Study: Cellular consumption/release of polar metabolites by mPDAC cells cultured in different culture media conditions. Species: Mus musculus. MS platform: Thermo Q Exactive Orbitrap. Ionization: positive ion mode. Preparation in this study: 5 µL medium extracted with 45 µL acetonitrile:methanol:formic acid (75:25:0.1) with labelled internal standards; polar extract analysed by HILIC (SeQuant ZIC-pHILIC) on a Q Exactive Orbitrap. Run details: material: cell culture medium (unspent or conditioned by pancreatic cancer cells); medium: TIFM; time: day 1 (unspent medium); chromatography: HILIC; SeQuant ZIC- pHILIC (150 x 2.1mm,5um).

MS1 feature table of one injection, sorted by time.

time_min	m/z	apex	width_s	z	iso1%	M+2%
12.11	476.190	1.5e5	19	1	26	-
12.13	115.070	3.2e5	83	-	-	-
12.13	212.106	7.2e4	12	-	-	-
12.13	268.105	4.7e4	98	-	-	-
12.13	239.150	4.3e4	25	-	-	-
12.13	107.100	4.1e4	21	-	-	-
12.13	173.129	3.8e4	97	-	-	-
12.13	324.900	3.7e4	18	-	-	-
12.15	136.043	1.4e5	76	-	-	-
12.17	315.199	3.0e5	15	-	-	-
12.17	380.895	4.4e4	25	-	-	-
12.17	402.877	4.2e4	35	-	-	-
12.19	130.108	1.1e5	69	-	-	-
12.19	272.118	8.1e4	8	-	-	-
12.19	220.926	7.5e4	41	-	-	-
12.21	316.189	7.2e4	35	-	-	-
12.23	284.198	4.1e4	50	-	-	-
12.23	340.885	3.8e4	28	-	-	-
12.25	164.931	1.4e5	64	-	-	-
12.25	400.888	5.8e4	36	-	-	-
12.27	300.133	2.5e5	18	-	-	-
12.27	318.143	8.2e4	18	-	-	-
12.27	242.908	4.3e4	34	-	-	-
12.27	261.953	3.9e4	29	-	-	-
12.29	157.081	2.0e5	67	-	-	-
12.29	290.099	5.6e4	16	-	-	-
12.29	159.113	5.0e4	103	-	-	-
12.31	157.109	4.3e4	25	-	-	-
12.33	106.046	5.2e4	39	-	-	-
12.33	250.179	3.9e4	41	-	-	-
12.35	79.990	4.9e4	42	-	-	-
12.39	164.129	5.0e5	27	1	10	-
12.39	157.170	4.8e5	66	1	10	-
12.39	277.096	4.1e4	33	-	-	-
12.41	315.159	1.2e5	13	-	-	-
12.41	212.105	8.3e4	36	-	-	-
12.41	114.063	5.7e4	35	-	-	-
12.41	159.494	5.5e4	13	-	-	-
12.41	212.954	4.7e4	13	-	-	-
12.41	637.140	4.4e4	13	-	-	-
12.41	484.118	4.4e4	17	-	-	-
12.41	679.105	3.8e4	13	-	-	-
12.43	307.084	6.8e5	11	2	24	-
12.43	372.191	1.4e5	15	-	-	-
12.43	655.210	1.1e5	15	-	-	-
12.43	262.052	5.7e4	29	-	-	-
12.43	275.104	4.9e4	16	-	-	-
12.43	155.093	4.2e4	21	-	-	-
12.43	122.082	4.2e4	79	-	-	-
12.45	234.078	8.5e5	15	1	9	6
12.45	377.147	6.6e5	12	-	-	-
12.45	287.137	3.8e5	13	-	-	-
12.45	317.118	2.0e5	10	-	-	-
12.45	632.224	1.5e5	15	-	-	-
12.45	250.052	9.3e4	13	-	-	-
12.45	180.087	7.7e4	58	-	-	-
12.45	269.127	7.3e4	11	-	-	-
12.45	376.143	5.8e4	15	-	-	-
12.47	635.143	4.0e5	15	1	25	-
12.47	657.125	1.0e5	13	-	-	-
12.47	308.082	7.1e4	11	-	-	-
12.47	137.083	5.8e4	89	-	-	-
12.47	159.496	5.0e4	24	-	-	-
12.49	424.006	6.7e4	16	-	-	-
12.49	239.150	4.2e4	15	-	-	-
12.51	249.156	1.2e5	15	-	-	-
12.51	144.928	3.8e4	35	-	-	-
12.53	302.148	8.9e4	42	-	-	-
12.53	262.125	6.2e4	40	-	-	-
12.55	105.043	9.4e5	39	-	-	-
12.55	335.159	4.8e4	36	-	-	-
12.57	128.954	2.8e5	39	-	-	-
12.57	272.119	1.8e5	15	-	-	-
12.57	136.049	9.1e4	42	-	-	-
12.57	405.201	5.2e4	29	-	-	-
12.57	168.947	4.7e4	12	-	-	-
12.57	181.140	4.6e4	41	-	-	-
12.57	322.911	4.0e4	35	-	-	-
12.60	261.122	4.7e5	40	-	-	-
12.60	574.200	5.0e4	12	-	-	-
12.66	262.898	3.9e4	7	-	-	-
12.68	164.921	1.4e5	10	-	-	-
12.70	262.889	1.2e5	11	-	-	-
12.70	244.119	6.5e4	53	-	-	-
12.74	198.191	5.6e5	19	-	-	-
12.74	142.939	1.9e5	16	-	-	-
12.74	183.966	1.5e5	16	-	-	-
12.74	189.160	1.1e5	25	-	-	-
12.74	257.933	9.3e4	10	-	-	-
12.74	356.948	7.2e4	14	-	-	-
12.74	252.978	7.0e4	10	-	-	-
12.74	137.984	4.6e4	11	-	-	-
12.74	248.022	3.9e4	7	-	-	-
12.74	212.109	3.8e4	11	-	-	-
12.76	224.992	4.0e4	11	-	-	-
12.76	375.980	3.7e4	10	-	-	-
12.78	334.966	1.4e5	11	-	-	-
12.78	193.035	9.2e4	11	-	-	-
12.78	353.998	5.8e4	11	-	-	-
12.78	160.076	5.5e4	41	-	-	-
12.78	147.029	5.1e4	5	-	-	-
12.78	216.082	5.0e4	10	-	-	-
12.78	182.082	3.7e4	47	-	-	-
12.80	407.044	1.2e5	7	-	-	-
12.80	212.088	1.2e5	7	-	-	-
12.80	129.019	7.6e4	8	-	-	-
12.80	407.032	7.3e4	12	-	-	-
12.80	262.064	5.0e4	11	-	-	-
12.80	398.957	4.6e4	7	-	-	-
12.82	221.037	3.3e5	11	-	-	-
12.82	275.104	5.0e4	11	-	-	-
12.84	234.078	8.5e5	12	1	8	5
12.84	230.991	2.5e5	12	-	-	-
12.85	297.058	4.9e5	17	1	18	16
12.85	236.056	1.3e5	8	-	-	-
12.85	342.203	6.2e4	71	-	-	-
12.85	212.066	4.8e4	22	-	-	-
12.85	182.118	4.3e4	25	-	-	-
12.85	173.093	3.9e4	14	-	-	-
12.85	344.208	3.8e4	7	-	-	-
12.87	256.031	1.2e5	18	-	-	-
12.87	212.085	1.2e5	87	-	-	-
12.87	278.026	7.7e4	14	-	-	-
12.87	104.067	6.5e4	8	-	-	-
12.87	429.013	5.8e4	11	-	-	-
12.87	253.047	5.8e4	8	-	-	-
12.87	284.198	4.2e4	20	-	-	-
12.87	335.025	4.0e4	6	-	-	-
12.89	236.999	5.7e5	18	1	9	-
12.89	214.100	1.1e5	43	-	-	-
12.89	74.078	9.6e4	6	-	-	-
12.89	424.008	8.9e4	19	-	-	-
12.89	222.113	7.9e4	67	-	-	-
12.89	429.027	7.1e4	13	-	-	-
12.89	215.095	6.0e4	32	-	-	-
12.89	319.040	4.8e4	15	-	-	-
12.89	203.103	3.8e4	14	-	-	-
12.91	145.098	1.2e5	155	-	-	-
12.91	212.106	1.2e5	36	-	-	-
12.91	262.145	1.1e5	80	-	-	-
12.91	229.200	1.1e5	181	-	-	-
12.91	438.380	8.0e4	11	-	-	-
12.91	638.017	7.5e4	10	-	-	-
12.91	142.087	5.9e4	73	-	-	-
12.91	142.123	5.6e4	12	-	-	-
12.91	257.223	5.0e4	64	-	-	-
12.91	340.349	4.8e4	59	-	-	-
12.91	246.207	4.4e4	38	-	-	-
12.91	99.431	3.7e4	22	-	-	-
12.93	133.090	4.2e5	5	-	-	-
12.93	278.013	7.8e4	17	-	-	-
12.93	188.958	5.7e4	36	-	-	-
12.93	401.249	5.2e4	13	-	-	-
12.93	350.416	5.1e4	8	-	-	-
12.93	294.445	4.7e4	40	-	-	-
12.93	128.350	4.2e4	30	-	-	-
12.93	451.008	4.1e4	12	-	-	-
12.93	128.709	3.8e4	17	-	-	-
12.93	384.587	3.8e4	11	-	-	-
12.93	211.765	3.8e4	23	-	-	-
12.95	193.134	2.2e5	247	-	-	-
12.95	258.981	1.1e5	14	-	-	-
12.95	341.048	7.3e4	18	-	-	-
12.95	252.973	6.2e4	17	-	-	-
12.95	347.094	5.6e4	6	-	-	-
12.95	261.160	5.5e4	11	-	-	-
12.95	168.069	5.4e4	25	-	-	-
12.95	177.128	5.1e4	14	-	-	-
12.95	360.181	4.9e4	20	-	-	-
12.95	586.864	4.8e4	12	-	-	-
12.95	256.782	4.7e4	22	-	-	-
12.95	216.327	4.5e4	29	-	-	-
12.95	227.139	4.5e4	19	-	-	-
12.95	202.108	4.4e4	60	-	-	-
12.95	231.125	4.3e4	28	-	-	-
12.95	371.230	4.2e4	7	-	-	-
12.95	138.055	4.1e4	34	-	-	-
12.95	250.888	4.1e4	36	-	-	-
12.95	205.904	4.0e4	20	-	-	-
12.95	115.999	4.0e4	7	-	-	-
12.95	212.165	3.7e4	12	-	-	-
12.97	70.065	8.3e5	11	-	-	-
12.97	137.111	8.0e5	22	-	-	-
12.97	133.112	2.9e5	11	-	-	-
12.97	133.083	2.6e5	8	-	-	-
12.97	140.119	1.6e5	19	-	-	-
12.97	211.075	1.4e5	19	-	-	-
12.97	133.130	7.4e4	11	-	-	-
12.97	347.107	7.3e4	6	-	-	-
12.97	184.109	6.7e4	28	-	-	-
12.97	662.516	6.7e4	8	-	-	-
12.97	131.082	6.3e4	28	-	-	-
12.97	131.163	6.2e4	38	-	-	-
12.97	294.207	6.1e4	103	-	-	-
12.97	159.440	6.0e4	20	-	-	-
12.97	136.097	5.9e4	38	-	-	-
12.97	211.093	5.5e4	11	-	-	-
12.97	469.811	5.3e4	29	-	-	-
12.97	356.958	5.2e4	18	-	-	-
12.97	168.776	5.0e4	21	-	-	-
